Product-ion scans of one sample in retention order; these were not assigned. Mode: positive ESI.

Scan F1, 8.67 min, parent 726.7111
strong (>30%): 308.296 726.712
medium (5-30%): 585.516 685.440
weak (<5%): 59.061 88.109 88.116 339.275 339.295 364.267 388.249 575.517 587.900 620.619 666.466 667.500 668.646 668.665 685.477 709.582

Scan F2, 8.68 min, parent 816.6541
strong (>30%): 184.072 675.630
medium (5-30%): 654.664
weak (<5%): 185.076 636.660

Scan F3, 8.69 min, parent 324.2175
strong (>30%): 149.025 279.158 324.220
medium (5-30%): 205.080 223.099 306.204
weak (<5%): 205.100 264.165 296.211 307.275

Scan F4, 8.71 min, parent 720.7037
strong (>30%): 421.333 423.350 601.524 605.547
medium (5-30%): 184.072 341.308 342.303 344.294 418.337 579.534 587.506 685.599 703.538 703.564 703.614
weak (<5%): 59.062 95.089 159.105 263.247 419.340 425.352 435.336 442.308 449.358 547.476 579.570 603.546 702.581 702.729

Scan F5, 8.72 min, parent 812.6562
strong (>30%): 794.692 812.664
medium (5-30%): 264.269 421.368 423.384 614.626 632.637 650.648 671.641
weak (<5%): 184.074 207.999 252.270 339.289 390.278 392.295 393.339 474.371 602.625 616.653 627.540

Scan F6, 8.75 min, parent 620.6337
strong (>30%): 620.633
medium (5-30%): 266.284 602.629
weak (<5%): 264.264 280.320 284.295 354.356 354.376 354.398 413.255 478.461 525.193 525.229 602.584

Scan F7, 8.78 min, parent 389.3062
strong (>30%): 389.302
medium (5-30%): 129.056 203.177 260.188 372.223 372.332
weak (<5%): 69.074 71.086 95.089 105.075 149.019 149.036 345.018

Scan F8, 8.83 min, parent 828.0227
strong (>30%): 184.072 761.589 809.713
medium (5-30%): 264.276 265.268 533.455 629.626 629.659 647.618 647.646 648.653 760.587 783.580 809.742 810.702 810.752

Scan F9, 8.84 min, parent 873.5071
strong (>30%): 184.073 185.076
medium (5-30%): 125.000 870.929
weak (<5%): 609.470

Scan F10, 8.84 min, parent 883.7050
strong (>30%): 872.715
medium (5-30%): 184.073 711.631 835.626 873.714 883.702
weak (<5%): 689.643

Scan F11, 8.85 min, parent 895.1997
strong (>30%): 711.627 712.630 835.624 836.623 895.196
medium (5-30%): 146.980 689.643 690.648 891.836
weak (<5%): 467.255

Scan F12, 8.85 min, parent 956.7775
strong (>30%): 898.727
medium (5-30%): 184.071 873.722 956.780
weak (<5%): 690.662 836.622 895.720

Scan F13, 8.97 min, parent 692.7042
strong (>30%): 692.705
medium (5-30%): 59.062 413.269 414.272 577.522
weak (<5%): 301.141 302.144 634.639 657.578 674.679 675.516

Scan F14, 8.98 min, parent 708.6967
strong (>30%): 407.318 409.333 411.348 603.537 708.702
medium (5-30%): 59.064 435.348 575.501 663.456
weak (<5%): 88.113 137.131 263.236 264.269 265.251 319.256 339.288 426.409 429.247 437.356 547.477 551.320 575.529 593.551 632.644 673.593 690.642 690.664 691.594 706.372

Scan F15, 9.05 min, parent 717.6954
strong (>30%): 700.603
medium (5-30%): 184.072 699.604
weak (<5%): 59.062 430.314 576.507 602.527

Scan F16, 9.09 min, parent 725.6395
strong (>30%): 59.064 413.267 605.527 605.548 627.523 627.546 664.471 665.465 682.475
medium (5-30%): 335.119 335.138 424.333 425.358 426.362 553.339 605.572 610.515 666.516

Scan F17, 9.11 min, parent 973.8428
strong (>30%): 872.712 886.733
medium (5-30%): 184.073
weak (<5%): 790.692 873.721

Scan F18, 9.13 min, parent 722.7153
strong (>30%): 421.332 423.351 603.540 722.715
medium (5-30%): 59.062 398.277 409.329 425.363 549.495 607.553 607.581 663.449 705.504
weak (<5%): 102.127 133.086 263.239 264.274 291.234 397.284 435.347 551.327 579.372 607.398 617.562 663.481 687.629 687.704 705.561 705.635

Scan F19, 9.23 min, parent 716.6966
strong (>30%): 716.696
medium (5-30%): 59.063
weak (<5%): 601.518 699.602

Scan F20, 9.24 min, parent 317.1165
strong (>30%): 317.117
medium (5-30%): 256.963

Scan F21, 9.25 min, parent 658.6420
strong (>30%): 640.633
medium (5-30%): 360.353 658.647

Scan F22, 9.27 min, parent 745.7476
strong (>30%): 88.113 604.533 604.561 630.542 745.753
medium (5-30%): 59.067 87.058 88.073 184.072 355.424 467.530 601.521 603.513 680.617 685.639 686.622 727.634
weak (<5%): 354.412 727.605

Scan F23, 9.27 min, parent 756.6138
strong (>30%): 756.606
medium (5-30%): 337.243 696.589
weak (<5%): 338.259 367.329 390.277 397.286 551.491 573.488 576.605 697.501 721.653 738.626 739.674

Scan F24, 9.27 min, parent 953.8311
strong (>30%): 640.630 675.671
medium (5-30%): 149.022 184.072 205.085 279.158 360.353 658.663 835.616 895.679 895.715 936.706
weak (<5%): 296.180 658.632 675.599 712.639 893.672 895.653 923.659 936.655 950.684

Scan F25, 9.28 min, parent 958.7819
strong (>30%): 680.621 900.746
medium (5-30%): 184.072 301.142
weak (<5%): 663.452

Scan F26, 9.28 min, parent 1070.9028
strong (>30%): 413.266 680.623 1070.888
medium (5-30%): 663.459 680.478
weak (<5%): 411.964 789.580 896.627

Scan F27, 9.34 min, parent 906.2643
strong (>30%): 906.264
medium (5-30%): 355.073 429.095
weak (<5%): 207.027 221.083 266.995 281.052 295.100 341.019 369.115 369.129 400.985 415.038 503.105 562.574 577.133 818.799 818.840 871.734 889.256

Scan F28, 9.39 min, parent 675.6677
strong (>30%): 640.631
medium (5-30%): 360.353 675.667
weak (<5%): 658.644

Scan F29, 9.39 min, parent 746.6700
strong (>30%): 184.074 425.398 605.557
medium (5-30%): 59.062 269.228 287.229 361.268 361.284 605.521 631.564 687.677 711.615 711.647 729.614 729.647 729.662
weak (<5%): 60.064 631.588 680.635 687.704

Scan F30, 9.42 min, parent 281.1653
strong (>30%): 149.023 150.026 151.028
medium (5-30%): 206.088 207.091 281.164
weak (<5%): 121.030 122.031 123.033 205.087

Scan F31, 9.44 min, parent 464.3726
strong (>30%): 74.097 464.378
medium (5-30%): 88.118 223.060 446.309
weak (<5%): 186.156 343.009 354.367 429.126 447.156

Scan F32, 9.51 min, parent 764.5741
strong (>30%): 465.395 493.426 519.442 521.456 547.471 575.504
medium (5-30%): 467.406 491.408 549.486 603.536 747.653 764.573
weak (<5%): 102.127

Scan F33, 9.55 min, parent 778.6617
strong (>30%): 743.624 778.661
medium (5-30%): 221.048 237.043 389.306 461.293 473.331 725.615 761.636
weak (<5%): 116.145 193.016 209.006 390.269 489.317 491.346 577.531 579.565 637.534 663.630 713.557 731.550 731.601 760.660 761.651 776.098

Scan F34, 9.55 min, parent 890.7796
strong (>30%): 890.772
medium (5-30%): 545.456 575.507 577.517 591.501 617.519 873.753
weak (<5%): 261.223 265.247 279.231 337.270 339.285 569.464 571.485 593.519 603.538 619.515 619.544 647.492 647.533 705.697 803.557 832.671 832.716 855.765

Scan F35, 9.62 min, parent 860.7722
strong (>30%): 184.074 601.521 675.634
medium (5-30%): 88.112 549.485 561.454 575.507 603.538 719.674 843.687
weak (<5%): 661.609

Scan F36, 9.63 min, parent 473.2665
strong (>30%): 473.264
medium (5-30%): 59.062 413.271
weak (<5%): 415.196

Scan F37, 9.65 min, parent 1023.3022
strong (>30%): 1023.315
medium (5-30%): 577.573 578.600 596.577 596.604 597.596 650.641 1004.894 1005.874
weak (<5%): 59.060 264.270 266.262 266.280 586.603 597.624 603.617 604.593 605.604 622.589 993.335

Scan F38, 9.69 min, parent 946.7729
strong (>30%): 946.775
medium (5-30%): 491.376 601.518 783.645 801.688
weak (<5%): 262.227 381.300 465.377 465.401 493.390 501.394 502.409 503.414 505.423 507.380 533.415 543.452 599.504 600.508 603.492 603.531 617.511 677.564 744.608 744.655 746.638 759.636 761.650 761.681 770.637 789.643 790.666 800.675 802.702 811.653 843.732

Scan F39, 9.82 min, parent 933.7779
strong (>30%): 933.784
medium (5-30%): 873.659 875.714
weak (<5%): 59.062 548.480 603.527 626.522 633.557 634.546 653.452 661.612 797.690 829.636 846.703 848.660 848.691 848.722 851.689 873.690 873.721 874.658 874.693 916.810 930.773

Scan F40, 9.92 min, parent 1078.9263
strong (>30%): 1060.920 1078.935
medium (5-30%): 616.603 634.617
weak (<5%): 264.266 618.624 651.646 652.652

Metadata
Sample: run type: pooled QC
Data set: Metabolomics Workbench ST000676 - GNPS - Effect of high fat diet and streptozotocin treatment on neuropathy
